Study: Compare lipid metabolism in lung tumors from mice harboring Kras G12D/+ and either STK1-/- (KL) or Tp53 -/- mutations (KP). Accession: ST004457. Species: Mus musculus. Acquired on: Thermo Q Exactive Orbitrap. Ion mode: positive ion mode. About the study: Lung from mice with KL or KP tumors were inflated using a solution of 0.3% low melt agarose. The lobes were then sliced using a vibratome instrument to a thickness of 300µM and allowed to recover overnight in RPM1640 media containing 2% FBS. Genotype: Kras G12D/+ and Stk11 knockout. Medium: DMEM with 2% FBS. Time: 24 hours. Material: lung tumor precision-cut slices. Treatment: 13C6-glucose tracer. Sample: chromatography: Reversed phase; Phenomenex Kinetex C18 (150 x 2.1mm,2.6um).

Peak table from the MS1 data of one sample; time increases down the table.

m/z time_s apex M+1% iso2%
1000.814 815 1.2e6 - -
780.671 815 1.1e6 - -
798.681 815 3.8e6 52 -
663.474 815 2.8e6 - -
618.574 815 2.5e6 - -
619.578 815 1.7e6 - -
715.597 815 1.1e6 - -
624.596 816 2.8e6 - -
832.240 816 2.5e6 74 -
797.711 816 2.3e6 - -
654.545 816 1.3e6 - -
621.586 816 3.3e6 63 -
799.717 816 3.0e6 61 -
807.744 816 2.6e6 44 68
620.583 816 1.2e6 - -
595.529 817 1.1e7 43 11
596.597 817 7.5e6 41 -
620.521 817 7.3e6 45 -
598.539 817 7.0e6 41 11
625.599 817 6.6e6 58 103
588.556 817 5.7e6 41 -
803.731 817 4.2e6 55 88
684.568 817 2.9e6 43 -
802.726 817 2.1e6 - -
610.592 817 2.1e6 47 -
586.549 817 2.1e6 - -
849.619 817 1.4e6 - -
585.545 817 1.3e6 - -
636.495 817 1.3e6 - -
932.864 817 1.2e6 58 -
811.758 817 1.1e6 - -
812.761 817 1.0e6 - -
608.638 817 9.6e5 - -
1215.044 817 9.4e5 - -
592.569 817 6.7e6 43 -
623.593 817 5.6e6 - -
951.802 817 5.4e6 - -
594.576 817 4.0e6 33 -
826.668 817 3.6e6 61 24
1292.220 817 3.0e6 85 45
598.604 817 3.0e6 40 23
1314.201 817 2.9e6 90 47
806.741 817 1.9e6 - -
705.661 817 1.7e6 45 -
633.485 817 1.6e6 - -
821.663 817 1.4e6 - -
660.659 817 1.1e6 - -
798.714 817 1.1e6 - -
817.777 817 1.0e6 - -
986.756 817 9.9e5 - -
590.563 818 6.1e6 53 -
864.707 818 4.1e6 55 -
890.662 818 3.9e6 65 -
648.555 818 3.1e6 46 28
670.536 818 1.8e6 37 -
587.553 818 1.5e6 - -
1264.121 818 1.3e6 - -
759.636 818 1.0e6 - -
773.653 818 9.8e5 - -
912.784 818 9.5e5 - -
864.645 818 9.1e5 - -
1002.773 818 3.8e6 66 26
664.578 818 2.8e6 - -
1026.773 818 1.5e6 72 -
658.653 818 1.4e6 - -
596.583 818 1.3e6 - -
652.633 818 1.2e6 - -
764.522 818 1.1e6 - -
634.622 818 1.0e6 - -
845.673 819 3.1e6 51 34
914.723 819 2.8e6 86 31
576.506 819 2.1e6 - -
656.646 819 1.1e6 - -
831.753 819 3.9e6 - -
1076.788 819 2.7e6 76 34
640.623 819 2.4e6 40 -
874.631 819 2.4e6 60 -
1616.376 819 1.2e6 103 64
827.739 820 7.5e6 58 81
833.759 820 1.9e6 - -
878.759 820 1.8e6 - -
853.656 820 1.1e6 - -
825.733 821 6.3e6 60 -
1630.389 821 1.6e6 101 78
1295.123 821 1.2e6 77 -
669.545 821 5.9e6 54 -
918.686 821 1.6e6 - -
821.719 822 9.8e6 49 59
824.615 822 5.7e6 54 -
832.756 822 2.0e6 - -
672.554 822 1.6e6 35 -
509.471 822 1.0e6 - -
823.666 822 5.8e6 49 -
691.526 822 3.8e6 42 -
651.534 822 3.1e6 - -
996.801 822 1.6e6 - -
639.475 822 1.3e6 - -
694.537 822 1.1e6 - -
623.501 823 1.1e7 48 -
916.678 823 7.2e6 60 -
705.567 823 2.8e6 42 28
703.560 823 2.5e6 52 -
583.508 823 1.4e6 - -
660.614 823 1.3e6 - -
1276.044 823 1.2e6 - -
806.701 823 1.1e6 - -
622.613 823 6.5e6 51 28
668.560 823 5.8e6 57 -
654.595 823 1.2e6 - -
879.762 823 1.2e6 - -
963.760 823 1.1e6 - -
700.550 823 1.0e6 - -
653.591 823 9.3e5 - -
657.606 824 2.4e6 45 67
740.523 824 1.9e6 47 -
779.695 824 1.4e6 - -
661.617 824 9.7e5 - -
828.703 824 1.1e7 33 9
665.490 824 1.1e7 38 11
866.663 824 6.2e6 57 -
890.780 824 2.7e6 - -
590.586 824 2.0e6 - -
608.598 824 1.4e6 - -
848.761 824 9.5e5 - -
1052.788 825 1.6e6 65 -
962.757 825 1.6e6 - -
954.751 825 1.2e6 61 -
941.742 825 9.9e5 - -
850.632 825 9.6e6 60 24
849.681 825 1.3e6 - -
876.683 825 1.1e6 59 -
656.606 826 7.1e6 - -
660.558 826 1.6e6 48 -
765.611 826 1.0e6 - -
851.771 826 9.4e5 - -
928.775 826 9.3e5 - -
826.632 826 5.3e6 54 -
1028.789 826 3.4e6 73 -
621.546 826 1.8e6 - -
984.895 826 1.3e6 - -
895.742 826 9.5e5 - -
891.784 827 1.8e6 35 -
951.741 827 1.4e6 - -
674.571 827 1.3e6 - -
691.597 827 4.3e6 42 31
624.555 827 1.3e6 - -
808.621 828 3.7e6 48 -
599.502 828 2.1e6 61 -
976.766 828 1.3e6 79 -
882.804 828 1.1e6 - -
745.631 828 1.1e6 - -
914.661 828 1.0e6 - -
636.619 828 9.3e5 - -
648.555 829 4.5e6 39 -
772.273 829 2.5e6 72 44
654.617 829 2.3e6 - -
670.537 829 2.2e6 36 -
683.501 829 2.0e6 32 -
972.770 829 1.9e6 83 -
813.547 829 1.1e6 - -
837.764 829 5.1e6 - -
676.551 829 1.5e6 - -
881.801 829 1.4e6 - -
886.818 829 1.3e6 - -
964.773 829 9.6e5 61 -
839.770 829 9.6e5 - -
880.735 830 5.5e6 53 19
653.550 830 3.3e6 - -
712.587 830 1.7e6 59 -
887.820 830 1.5e6 - -
896.711 830 1.4e6 65 -
883.807 830 1.4e6 - -
935.874 830 1.1e6 - -
630.618 830 4.9e6 57 21
877.725 830 4.8e6 61 31
672.628 830 3.4e6 55 -
1010.911 830 2.0e6 - -
884.808 830 1.8e6 - -
916.797 830 1.7e6 - -
894.739 830 1.5e6 - -
655.621 830 1.2e6 - -
622.548 830 1.2e6 - -
678.557 830 1.1e6 - -
641.490 831 4.1e6 48 -
871.690 831 2.4e6 50 -
675.531 831 2.0e6 40 -
679.561 831 2.0e6 45 64
879.793 831 1.9e6 - -
892.728 831 1.2e6 - -
600.556 832 2.0e6 41 -
568.529 832 2.7e6 40 -
731.584 832 9.8e5 - -
643.527 833 6.9e6 47 -
671.580 833 6.3e6 23 -
891.726 833 3.8e6 - -
565.519 833 3.5e6 54 -
758.605 833 2.9e6 - -
838.767 833 2.9e6 - -
654.554 833 2.2e6 - -
885.812 833 1.8e6 - -
